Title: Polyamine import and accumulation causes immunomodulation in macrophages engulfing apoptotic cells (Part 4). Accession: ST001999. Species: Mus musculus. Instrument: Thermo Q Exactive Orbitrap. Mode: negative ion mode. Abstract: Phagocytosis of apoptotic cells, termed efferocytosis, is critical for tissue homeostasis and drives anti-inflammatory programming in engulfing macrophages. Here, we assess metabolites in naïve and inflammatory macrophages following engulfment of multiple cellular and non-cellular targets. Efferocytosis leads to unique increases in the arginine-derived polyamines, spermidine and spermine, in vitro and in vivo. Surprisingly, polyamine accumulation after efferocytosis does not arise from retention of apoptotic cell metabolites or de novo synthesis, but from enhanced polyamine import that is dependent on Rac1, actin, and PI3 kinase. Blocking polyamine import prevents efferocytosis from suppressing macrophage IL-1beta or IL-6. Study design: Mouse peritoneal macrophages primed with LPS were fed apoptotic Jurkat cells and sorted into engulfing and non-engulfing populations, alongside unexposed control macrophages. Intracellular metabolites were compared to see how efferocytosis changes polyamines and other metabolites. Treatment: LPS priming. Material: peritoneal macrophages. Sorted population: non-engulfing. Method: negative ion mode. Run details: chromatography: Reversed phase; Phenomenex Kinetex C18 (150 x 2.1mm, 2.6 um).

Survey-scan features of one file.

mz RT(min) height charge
332.864 0.65 1.6e5 -
170.943 0.65 1.3e5 -
99.956 0.65 1.2e5 -
408.921 0.65 2.2e5 -
560.901 0.65 2.1e5 -
562.899 0.65 2.1e5 -
340.917 0.65 2.0e5 -
217.020 0.65 2.0e5 -
217.018 0.65 2.0e5 -
488.928 0.65 1.8e5 -
125.023 0.65 1.8e5 -
354.911 0.65 1.8e5 -
186.956 0.65 1.8e5 -
380.926 0.65 1.7e5 -
466.879 0.65 1.6e5 -
125.034 0.65 1.6e5 -
310.906 0.65 1.5e5 -
379.039 0.65 1.5e5 -
620.857 0.65 1.4e5 -
181.071 0.65 1.3e5 -
136.050 0.65 1.3e5 -
356.908 0.65 1.1e5 -
424.934 0.65 1.1e5 -
702.859 0.65 8.6e4 -
83.012 0.65 8.3e4 -
322.967 0.66 2.1e5 -
226.056 0.66 1.3e5 -
244.897 0.66 1.2e5 -
246.960 0.66 1.1e5 -
240.964 0.66 1.1e5 -
107.024 0.66 1.0e5 -
124.006 0.66 8.5e4 -
222.061 0.66 7.9e4 -
172.997 0.66 7.8e4 -
364.913 0.66 7.3e4 -
96.959 0.66 1.5e5 -
84.950 0.66 1.5e5 -
158.961 0.66 9.7e4 -
114.055 0.66 9.3e4 -
205.052 0.66 5.1e4 -
378.929 0.67 1.9e5 -
570.930 0.67 7.4e4 -
130.943 0.67 2.2e5 -
200.954 0.67 2.2e5 -
137.034 0.67 2.1e5 -
306.955 0.67 1.8e5 -
334.950 0.67 1.8e5 -
130.086 0.67 1.6e5 -
76.957 0.67 1.5e5 -
432.966 0.67 1.5e5 -
116.070 0.67 1.3e5 -
416.953 0.67 1.1e5 -
336.946 0.67 8.9e4 -
460.933 0.67 8.8e4 -
526.904 0.67 8.7e4 -
422.919 0.67 8.4e4 -
380.952 0.67 7.7e4 -
498.956 0.67 6.5e4 -
486.973 0.67 6.4e4 -
390.955 0.67 5.8e4 -
132.922 0.67 4.2e4 -
73.015 0.67 3.8e4 -
512.972 0.68 2.2e5 -
364.961 0.68 2.2e5 -
115.919 0.68 1.8e5 -
468.945 0.68 1.6e5 -
118.950 0.68 1.5e5 -
388.958 0.68 1.5e5 -
404.970 0.68 1.4e5 -
460.958 0.68 1.2e5 -
484.977 0.68 1.2e5 -
183.004 0.68 8.7e4 -
347.011 0.68 7.8e4 -
608.909 0.68 7.5e4 -
350.945 0.68 7.5e4 -
418.949 0.68 7.2e4 -
514.969 0.68 6.4e4 -
470.961 0.68 6.4e4 -
282.937 0.68 5.8e4 -
528.901 0.68 5.3e4 -
342.978 0.68 4.9e4 -
608.990 0.69 1.9e5 -
550.949 0.69 1.8e5 -
594.975 0.69 1.2e5 -
446.963 0.69 1.1e5 -
690.992 0.69 9.9e4 -
714.955 0.69 9.0e4 -
536.933 0.69 7.8e4 -
542.961 0.69 7.7e4 -
454.930 0.69 7.7e4 -
690.911 0.69 7.4e4 -
796.957 0.69 6.2e4 -
700.939 0.69 6.0e4 -
446.942 0.69 5.9e4 -
104.017 0.69 4.7e4 -
113.979 0.69 1.6e5 -
185.017 0.69 1.2e5 -
632.952 0.69 1.0e5 -
528.966 0.69 7.2e4 -
486.006 0.69 4.2e4 -
169.061 0.69 3.1e4 -
124.000 0.70 2.3e5 -
360.989 0.70 1.9e5 -
495.006 0.70 1.6e5 -
100.984 0.70 1.6e5 -
307.064 0.70 1.4e5 -
278.986 0.70 1.3e5 -
442.992 0.70 1.3e5 -
238.993 0.70 1.2e5 -
614.986 0.70 1.2e5 -
618.936 0.70 9.5e4 -
303.005 0.70 9.0e4 -
591.024 0.70 8.2e4 -
82.002 0.70 8.0e4 -
152.977 0.70 7.4e4 -
553.011 0.70 7.4e4 -
108.005 0.70 7.2e4 -
346.973 0.70 7.1e4 -
428.976 0.70 7.0e4 -
196.983 0.70 6.7e4 -
382.956 0.70 5.9e4 -
630.959 0.70 5.3e4 -
209.999 0.70 5.1e4 -
436.963 0.70 5.0e4 -
494.949 0.70 4.9e4 -
164.977 0.70 4.6e4 -
485.023 0.70 3.9e4 -
389.067 0.70 3.7e4 -
329.987 0.70 3.4e4 -
130.058 0.70 3.2e4 -
264.970 0.70 2.9e4 -
232.965 0.70 1.9e5 -
314.968 0.70 1.5e5 -
204.970 0.70 1.3e5 -
316.984 0.70 1.2e5 -
821.002 0.70 1.2e5 -
94.979 0.70 1.2e5 -
368.976 0.70 1.2e5 -
235.019 0.70 9.0e4 -
682.972 0.70 8.4e4 -
590.967 0.70 8.2e4 -
508.964 0.70 8.1e4 -
182.988 0.70 7.6e4 -
576.951 0.70 5.9e4 -
778.992 0.70 5.6e4 -
844.963 0.70 5.4e4 -
158.988 0.70 5.3e4 -
385.008 0.70 5.1e4 -
161.099 0.70 4.5e4 -
926.966 0.70 4.4e4 -
471.007 0.70 2.8e4 -
190.954 0.70 2.8e4 -
464.959 0.71 6.4e4 -
577.009 0.71 5.6e4 -
128.979 0.71 5.2e4 -
218.949 0.71 4.0e4 -
115.000 0.71 3.7e4 -
545.971 0.71 3.5e4 -
243.048 0.71 3.4e4 -
450.979 0.71 1.1e5 -
532.982 0.71 1.1e5 -
398.987 0.71 8.8e4 -
518.967 0.71 8.2e4 -
696.989 0.71 7.5e4 1
234.981 0.71 7.5e4 -
762.960 0.71 6.4e4 -
480.990 0.71 6.1e4 -
524.995 0.71 6.0e4 -
598.954 0.71 5.7e4 -
114.979 0.71 5.1e4 -
582.979 0.71 4.7e4 -
754.971 0.71 4.5e4 -
247.984 0.71 4.2e4 -
139.000 0.71 3.4e4 -
600.970 0.72 7.0e4 -
516.951 0.72 4.4e4 -
497.963 0.72 3.9e4 -
561.979 0.72 3.8e4 -
587.981 0.72 3.1e4 -
250.000 0.72 2.7e4 -
126.055 0.72 2.4e4 -
85.039 0.72 8.7e4 -
286.973 0.72 7.5e4 -
680.957 0.72 7.0e4 -
654.962 0.72 4.4e4 -
712.963 0.72 3.6e4 -
539.973 0.72 3.1e4 -
669.959 0.72 2.8e4 -
620.969 0.73 5.6e4 -
575.996 0.73 5.5e4 -
579.966 0.73 4.8e4 -
546.980 0.73 4.0e4 -
764.975 0.73 3.8e4 -
111.007 0.73 2.9e4 -
912.949 0.74 4.2e4 -
99.008 0.74 2.4e4 -
748.945 0.74 5.6e4 -
615.994 0.74 5.6e4 -
836.977 0.74 4.6e4 -
613.960 0.74 4.6e4 -
